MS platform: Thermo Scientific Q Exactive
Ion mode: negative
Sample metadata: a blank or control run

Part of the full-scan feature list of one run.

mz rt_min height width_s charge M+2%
767.942 14.50 1.5e5 9 - -
716.932 14.50 1.3e5 10 - -
569.005 14.50 1.2e5 25 - -
100.009 14.50 1.0e5 27 - -
614.985 14.52 4.3e5 27 - -
918.950 14.52 4.0e5 18 - -
198.975 14.52 3.9e5 15 - -
756.456 14.52 2.8e5 9 - -
563.471 14.52 2.8e5 10 - -
715.455 14.52 2.6e5 21 - -
744.963 14.52 2.6e5 9 - -
429.023 14.52 2.5e5 18 - -
365.185 14.52 2.4e5 14 - -
931.941 14.52 2.3e5 6 - -
694.003 14.52 2.2e5 17 - -
521.968 14.54 4.3e5 17 - -
779.958 14.54 4.0e5 9 - -
352.212 14.54 1.4e5 16 - -
140.910 14.54 1.2e5 25 - -
509.988 14.56 4.1e5 14 - -
404.997 14.56 4.0e5 7 - -
568.009 14.56 3.3e5 18 - -
902.961 14.56 3.2e5 10 - -
508.963 14.56 2.8e5 18 - -
849.940 14.56 2.5e5 12 - -
586.973 14.56 2.5e5 9 - -
412.991 14.56 1.3e5 12 - -
628.476 14.56 1.1e5 12 - -
70.580 14.56 9.0e4 16 - -
705.972 14.58 4.1e5 12 - -
820.960 14.58 4.0e5 25 - -
551.449 14.58 3.9e5 21 - -
943.962 14.58 3.5e5 8 - -
627.975 14.58 3.5e5 7 - -
680.957 14.58 3.4e5 8 - -
550.623 14.58 3.0e5 9 - -
746.983 14.58 1.6e5 10 - -
734.955 14.58 1.5e5 12 - -
972.983 14.60 3.9e5 5 - -
594.988 14.60 3.0e5 24 - -
961.964 14.60 2.8e5 18 - -
919.958 14.60 2.7e5 10 - -
762.960 14.60 1.4e5 34 - -
778.990 14.63 4.0e5 21 - -
861.961 14.63 3.9e5 20 2 -
633.494 14.63 3.7e5 21 - -
860.994 14.63 3.1e5 6 - -
368.976 14.63 3.0e5 15 - -
903.463 14.63 2.5e5 12 - -
469.362 14.65 3.9e5 8 - -
608.989 14.65 1.5e5 17 - -
534.493 14.65 1.0e5 9 - -
895.017 14.67 3.6e5 9 - -
914.984 14.67 2.5e5 18 - -
821.462 14.67 1.6e5 19 - -
735.006 14.67 1.2e5 9 - -
673.027 14.69 3.2e5 30 - -
672.968 14.69 2.2e5 10 - -
781.001 14.71 2.9e5 8 - -
844.962 14.73 3.5e5 9 - -
292.003 14.73 1.6e5 34 - -
166.983 14.73 1.6e5 9 - -
604.973 14.73 1.3e5 18 - -
554.012 14.73 1.2e5 18 - -
223.916 14.73 1.2e5 8 - -
785.514 14.75 1.4e5 16 - -
727.978 14.75 1.4e5 23 - -
932.483 14.78 2.5e5 30 - -
863.004 14.80 1.3e5 13 - -
347.020 14.82 3.3e5 8 - -
850.483 14.82 3.3e5 16 - -
860.992 14.82 1.7e5 15 - -
800.048 14.82 1.5e5 16 - -
472.003 14.82 1.4e5 13 - -
388.275 14.84 1.5e5 22 - -
97.026 14.84 1.5e5 20 - -
873.982 14.86 4.2e5 9 - -
823.006 14.86 4.0e5 15 - -
918.949 14.86 1.6e5 14 - -
623.968 14.86 1.6e5 11 - -
717.015 14.86 1.5e5 20 - -
650.011 14.86 1.5e5 14 - -
85.595 14.86 1.1e5 11 - -
592.028 14.89 4.1e5 11 - -
715.655 14.89 1.6e5 22 - -
686.978 14.89 1.6e5 13 - -
196.994 14.91 1.7e5 15 - -
608.990 14.93 1.7e5 7 - -
632.520 14.95 3.9e5 12 - -
563.011 14.98 4.4e5 10 - -
744.513 14.98 3.7e5 10 - -
226.027 14.98 3.2e5 7 - -
115.076 14.98 2.6e5 8 - -
798.544 14.98 1.8e5 11 - -
171.138 14.98 1.6e5 9 - -
141.050 15.00 3.3e5 5 - -
662.510 15.00 2.6e5 7 - -
987.010 15.00 1.8e5 13 - -
973.484 15.00 1.5e5 10 - -
261.978 15.02 3.4e5 6 - -
926.964 15.02 4.2e5 21 - -
469.707 15.02 1.5e5 8 - -
633.552 15.03 3.3e5 7 - -
714.427 15.04 3.2e5 8 - -
691.185 15.04 3.1e5 28 - -
209.999 15.04 3.1e5 20 - -
142.075 15.04 4.1e5 3 - -
880.546 15.04 2.9e5 4 - -
143.107 15.04 2.8e5 5 - -
221.030 15.04 1.7e5 3 - -
703.512 15.05 3.8e5 1 - -
196.994 15.05 1.5e5 2 - -
867.516 15.05 2.8e5 4 - -
511.025 15.06 3.0e5 4 - -
201.020 15.06 1.6e5 6 - -
781.003 15.06 3.0e5 3 - -
627.975 15.06 1.6e5 2 - -
608.990 15.06 1.5e5 2 - -
101.024 15.06 1.0e5 2 - -
908.516 15.07 1.7e5 2 - -
292.011 15.08 1.4e5 2 - -
418.324 15.08 1.2e5 4 - -
699.000 15.09 3.6e5 3 - -
89.024 15.09 1.6e5 3 - -
839.004 15.10 2.0e5 5 - -
238.994 15.10 1.4e5 2 - -
284.962 15.10 1.5e5 2 - -
949.018 15.11 3.4e5 9 - -
990.019 15.11 3.2e5 3 - -
85.595 15.11 1.4e5 15 - -
961.502 15.12 3.2e5 5 - -
226.027 15.12 1.7e5 10 - -
115.076 15.12 1.4e5 8 - -
608.988 15.12 1.3e5 2 - -
576.997 15.12 3.3e5 2 - -
962.549 15.12 3.3e5 3 - -
621.007 15.12 3.2e5 5 - -
570.986 15.12 2.3e5 6 - -
844.962 15.12 1.7e5 5 - -
203.033 15.12 1.2e5 4 - -
198.975 15.13 2.7e5 2 - -
113.993 15.13 1.1e5 2 - -
741.003 15.13 3.6e5 4 - -
798.543 15.14 3.5e5 2 - -
592.492 15.14 3.4e5 1 - -
920.502 15.14 4.4e5 5 - -
863.005 15.14 3.2e5 2 - -
757.542 15.14 3.2e5 5 - -
388.273 15.14 3.2e5 10 - -
785.514 15.14 3.1e5 6 - -
820.961 15.14 3.1e5 2 - -
532.981 15.14 1.7e5 2 - -
717.014 15.14 1.6e5 4 - -
526.987 15.16 4.2e5 2 - -
861.962 15.16 2.6e5 2 - -
779.960 15.16 2.5e5 2 - -
155.032 15.16 3.8e5 9 - -
921.545 15.16 3.7e5 2 - -
791.980 15.16 3.5e5 7 - -
810.524 15.16 1.8e5 4 - -
714.443 15.16 1.2e5 4 - -
261.978 15.17 3.0e5 2 - -
616.997 15.17 1.7e5 3 - -
418.324 15.17 1.5e5 3 - -
577.548 15.17 1.4e5 16 - -
839.546 15.17 1.7e5 2 - -
554.012 15.17 1.0e5 2 - -
715.647 15.18 3.4e5 9 - -
347.020 15.18 4.0e5 4 - -
800.048 15.18 3.6e5 4 - -
880.545 15.19 3.7e5 3 - -
201.020 15.19 1.5e5 1 - -
892.527 15.19 3.7e5 2 - -
769.525 15.19 3.4e5 1 - -
116.928 15.19 1.6e5 5 - -
949.521 15.19 1.6e5 3 - -
470.358 15.19 1.5e5 3 - -
905.009 15.20 4.4e5 2 - -
768.482 15.20 3.4e5 2 - -
744.513 15.20 3.3e5 3 - -
797.759 15.20 1.7e5 5 - -
650.011 15.20 1.8e5 5 - -
703.511 15.21 2.9e5 1 - -
144.024 15.21 4.4e5 2 - -
292.003 15.21 3.0e5 5 - -
879.961 15.21 1.5e5 2 - -
798.544 15.22 2.9e5 3 - -
863.005 15.23 3.3e5 2 - -
306.197 15.23 2.6e5 12 - -
809.482 15.23 2.0e5 4 - -
717.015 15.23 1.9e5 5 - -
404.003 15.23 1.6e5 6 - -
756.999 15.23 1.6e5 4 - -
813.014 15.23 4.0e5 2 - -
179.976 15.23 1.6e5 2 - -
687.019 15.24 3.8e5 2 - -
659.000 15.24 3.8e5 3 - -
839.000 15.24 3.6e5 2 - -
718.044 15.24 3.5e5 3 - -
632.534 15.24 3.1e5 4 - -
